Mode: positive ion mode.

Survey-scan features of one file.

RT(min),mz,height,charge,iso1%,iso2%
10.32,112.519,1.3e1,-,-,-
10.32,110.525,7.4e0,-,-,-
10.32,223.997,6.1e0,-,-,-
10.33,404.350,7.1e0,-,-,-
10.33,102.031,6.1e0,-,-,-
10.34,102.095,5.1e0,-,-,-
10.35,100.015,8.1e0,-,-,-
10.35,100.963,2.0e0,-,-,-
10.35,411.783,2.0e0,-,-,-
10.36,111.520,2.4e1,-,-,-
10.36,239.880,4.1e0,-,-,-
10.36,128.033,2.0e0,-,-,-
10.37,243.893,1.1e1,-,-,-
10.38,113.018,1.8e1,-,-,-
10.38,185.996,9.1e0,-,-,-
10.38,366.146,7.1e0,-,-,-
10.38,102.090,5.1e0,-,-,-
10.38,109.524,3.0e0,-,-,-
10.39,115.966,2.4e1,-,-,-
10.39,143.966,2.0e1,-,-,-
10.39,158.006,1.4e1,-,-,-
10.39,137.994,5.1e0,-,-,-
10.40,731.295,9.1e0,-,-,-
10.41,126.963,1.0e1,-,-,-
10.42,335.271,1.9e1,-,-,-
10.42,135.118,5.1e0,-,-,-
10.43,117.964,9.1e0,-,-,-
10.43,140.965,7.1e0,-,-,-
10.43,127.965,3.0e0,-,-,-
10.43,213.894,7.1e0,-,-,-
10.43,149.139,3.0e0,-,-,-
10.45,730.292,2.6e1,-,-,-
10.45,694.399,2.3e1,-,-,-
10.45,101.079,1.0e1,-,-,-
10.45,595.268,7.1e0,-,-,-
10.45,696.408,3.0e0,-,-,-
10.46,381.268,8.1e0,-,-,-
10.46,101.009,6.1e0,-,-,-
10.46,114.018,4.1e0,-,-,-
10.48,111.982,2.1e1,-,-,-
10.48,335.261,1.4e1,-,-,-
10.48,113.011,9.1e0,-,-,-
10.48,145.956,8.8e0,-,-,-
10.48,110.521,4.1e0,-,-,-
10.49,115.969,2.1e1,-,-,-
10.49,699.360,2.0e1,-,-,-
10.49,141.000,1.5e1,-,-,-
10.49,169.986,1.3e1,-,-,-
10.49,223.995,6.1e0,-,-,-
10.49,111.523,2.0e1,-,-,-
10.50,261.225,1.3e1,-,-,-
10.51,158.006,1.2e1,-,-,-
10.51,101.067,5.2e0,-,-,-
10.51,116.975,5.1e0,-,-,-
10.53,366.382,1.0e1,-,-,-
10.53,122.964,4.1e0,-,-,-
10.53,365.784,3.0e0,-,-,-
10.54,519.334,2.7e1,-,-,-
10.54,111.985,2.4e1,-,-,-
10.54,139.989,2.6e1,-,-,-
10.54,779.335,3.0e0,-,-,-
10.55,243.889,1.2e1,-,-,-
10.55,200.991,4.1e0,-,-,-
10.56,694.396,1.0e1,-,-,-
10.56,109.025,4.1e0,-,-,-
10.57,127.976,5.1e0,-,-,-
10.58,102.129,6.1e0,-,-,-
10.59,113.511,2.0e0,-,-,-
10.60,111.694,3.0e0,-,-,-
10.60,101.010,7.1e0,-,-,-
10.60,102.014,5.1e0,-,-,-
10.61,241.885,2.3e1,-,-,-
10.61,146.974,2.0e0,-,-,-
10.62,111.521,2.7e1,-,-,-
10.62,165.990,1.1e1,-,-,-
10.62,147.973,6.1e0,-,-,-
10.63,427.115,2.0e0,-,-,-
10.64,140.999,1.7e1,-,-,-
10.64,153.986,8.5e0,-,-,-
10.64,110.522,6.1e0,-,-,-
10.64,775.426,3.0e0,-,-,-
10.65,137.992,6.1e0,-,-,-
10.65,102.030,6.1e0,-,-,-
10.66,519.330,3.1e1,-,-,-
10.67,169.982,1.5e1,-,-,-
10.67,147.973,6.1e0,-,-,-
10.68,154.991,2.2e1,-,-,-
10.68,101.074,1.3e1,-,-,-
10.68,139.029,4.1e0,-,-,-
10.69,109.519,4.1e0,-,-,-
10.70,111.981,2.2e1,-,-,-
10.70,119.957,4.1e0,-,-,-
10.70,275.911,3.0e0,-,-,-
10.70,155.974,3.0e0,-,-,-
10.71,113.018,1.7e1,-,-,-
10.71,353.278,2.4e1,-,-,-
10.71,112.519,1.6e1,-,-,-
10.71,159.971,1.0e1,-,-,-
10.71,114.019,7.1e0,-,-,-
10.71,117.935,4.1e0,-,-,-
10.71,113.522,3.0e0,-,-,-
10.72,694.391,1.3e1,-,-,-
10.73,258.891,1.2e1,-,-,-
10.73,102.096,5.1e0,-,-,-
10.73,275.911,3.0e0,-,-,-
10.75,117.961,1.2e1,-,-,-
10.75,487.271,2.0e0,-,-,-
10.76,114.973,9.5e0,-,-,-
10.76,127.971,5.1e0,-,-,-
10.76,185.986,4.4e0,-,-,-
10.77,353.273,2.3e1,-,-,-
10.77,100.013,1.0e1,-,-,-
10.77,124.959,5.1e0,-,-,-
10.78,223.986,6.1e0,-,-,-
10.78,102.033,4.1e0,-,-,-
10.78,182.195,3.0e0,-,-,-
10.80,145.949,1.8e1,-,-,-
10.80,731.277,6.1e0,-,-,-
10.80,139.025,3.0e0,-,-,-
10.81,130.968,3.3e1,-,-,-
10.81,236.928,6.1e0,-,-,-
10.81,149.021,5.1e0,-,-,-
10.81,117.938,5.1e0,-,-,-
10.81,114.015,4.1e0,-,-,-
10.82,110.018,3.2e1,-,-,-
10.82,476.280,2.0e1,-,-,-
10.82,112.519,1.9e1,-,-,-
10.83,143.964,2.1e1,-,-,-
10.83,141.002,1.2e1,-,-,-
10.84,109.524,3.0e0,-,-,-
10.86,103.957,5.1e0,-,-,-
10.86,775.427,5.1e0,-,-,-
10.86,176.987,4.1e0,-,-,-
10.87,167.985,6.1e0,-,-,-
10.87,101.506,5.9e0,-,-,-
10.87,101.072,1.1e1,-,-,-
10.87,452.243,4.1e0,-,-,-
10.88,129.955,3.0e0,-,-,-
10.89,244.885,3.0e0,-,-,-
10.90,111.980,1.7e1,-,-,-
10.90,156.997,4.4e0,-,-,-
10.92,153.975,9.1e0,-,-,-
10.92,171.995,8.1e0,-,-,-
10.92,187.961,7.1e0,-,-,-
10.93,140.996,1.8e1,-,-,-
10.93,366.378,1.6e1,-,-,-
10.93,100.014,1.0e1,-,-,-
10.93,125.968,6.1e0,-,-,-
10.93,124.954,4.5e0,-,-,-
10.93,182.196,4.1e0,-,-,-
10.93,204.967,2.0e0,-,-,-
10.94,241.887,2.2e1,-,-,-
10.95,115.966,2.1e1,-,-,-
10.95,158.010,1.3e1,-,-,-
10.95,101.011,8.1e0,-,-,-
10.95,110.524,5.1e0,-,-,-
10.95,417.231,3.0e0,-,-,-
10.96,139.988,3.5e1,-,-,-
10.96,244.885,3.0e0,-,-,-
10.98,165.988,1.4e1,-,-,-
11.00,154.994,2.1e1,-,-,-
11.00,153.982,6.1e0,-,-,-
11.01,111.522,2.5e1,-,-,-
11.01,182.991,1.3e1,-,-,-
11.01,100.018,5.2e0,-,-,-
11.01,101.504,5.1e0,-,-,-
11.01,100.954,4.6e0,-,-,-
11.02,163.995,6.1e0,-,-,-
11.02,494.338,5.1e0,-,-,-
11.04,101.964,5.1e0,-,-,-
11.04,113.014,1.4e1,-,-,-
11.05,275.884,3.0e0,-,-,-
11.06,291.210,6.1e0,-,-,-
11.07,109.017,4.1e0,-,-,-
11.08,146.983,4.1e0,-,-,-
11.09,158.001,1.0e1,-,-,-
11.09,102.123,6.1e0,-,-,-
11.10,479.312,1.8e1,-,-,-
11.11,114.972,3.0e0,-,-,-
11.12,113.514,3.0e0,-,-,-
11.13,579.280,2.7e1,-,-,-
11.13,775.421,5.1e0,-,-,-
11.13,620.231,2.0e0,-,-,-
11.14,156.985,1.4e1,-,-,-
11.14,110.527,5.5e0,-,-,-
11.14,167.996,3.0e0,-,-,-
11.15,277.214,2.7e1,-,-,-
11.15,366.382,1.7e1,-,-,-
11.15,487.242,9.2e0,-,-,-
11.15,112.952,6.1e0,-,-,-
11.17,138.003,5.1e0,-,-,-
11.17,112.092,4.1e0,-,-,-
11.18,109.523,3.0e0,-,-,-
11.19,353.278,1.4e1,-,-,-
11.19,479.299,1.1e1,-,-,-
11.19,125.967,6.1e0,-,-,-
11.20,143.968,2.9e1,-,-,-
11.20,579.300,1.7e1,-,-,-
11.20,169.981,1.1e1,-,-,-
11.20,101.507,7.4e0,-,-,-
